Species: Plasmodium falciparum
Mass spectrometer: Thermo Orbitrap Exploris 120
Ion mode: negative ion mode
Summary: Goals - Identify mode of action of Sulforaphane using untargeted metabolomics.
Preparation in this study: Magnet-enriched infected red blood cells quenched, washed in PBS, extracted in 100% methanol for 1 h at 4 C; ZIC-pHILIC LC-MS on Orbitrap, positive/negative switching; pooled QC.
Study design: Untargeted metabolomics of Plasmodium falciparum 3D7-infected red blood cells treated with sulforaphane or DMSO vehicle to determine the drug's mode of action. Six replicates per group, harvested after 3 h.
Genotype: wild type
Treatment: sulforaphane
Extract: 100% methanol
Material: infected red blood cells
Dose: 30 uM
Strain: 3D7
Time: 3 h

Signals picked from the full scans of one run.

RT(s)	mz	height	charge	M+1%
419	249.055	2.0e5	-	-
419	581.278	7.9e4	1	42
420	87.009	4.3e5	-	-
420	168.050	8.1e4	-	-
420	283.256	7.4e4	-	-
420	255.242	6.3e4	-	-
421	885.550	9.0e4	-	-
422	652.339	1.5e5	1	39
423	817.512	1.2e5	-	-
423	927.560	7.4e4	-	-
424	200.002	1.5e5	-	-
424	300.135	1.2e5	-	-
424	377.142	9.8e4	-	-
424	678.446	6.8e4	-	-
424	93.020	6.2e4	-	-
425	341.146	3.1e5	1	15
426	195.033	5.6e5	-	-
426	499.252	2.0e5	-	-
426	344.183	7.4e4	-	-
426	313.079	7.3e4	-	-
426	673.367	8.4e4	-	-
426	286.079	7.6e4	-	-
427	164.035	1.6e5	-	-
428	547.317	2.8e5	-	-
428	203.092	6.5e4	-	-
429	359.125	2.2e5	-	-
429	130.051	1.0e5	-	-
429	93.020	7.7e4	-	-
429	716.303	7.2e4	-	-
429	120.012	7.0e4	-	-
429	637.418	6.8e4	-	-
430	297.041	1.7e5	-	-
432	412.220	3.0e5	1	17
434	185.082	3.8e5	-	-
434	116.929	1.4e5	-	-
436	664.430	6.9e4	-	-
437	96.970	1.6e5	-	-
437	795.433	7.8e4	-	-
437	132.868	7.8e4	-	-
438	650.319	8.1e4	-	-
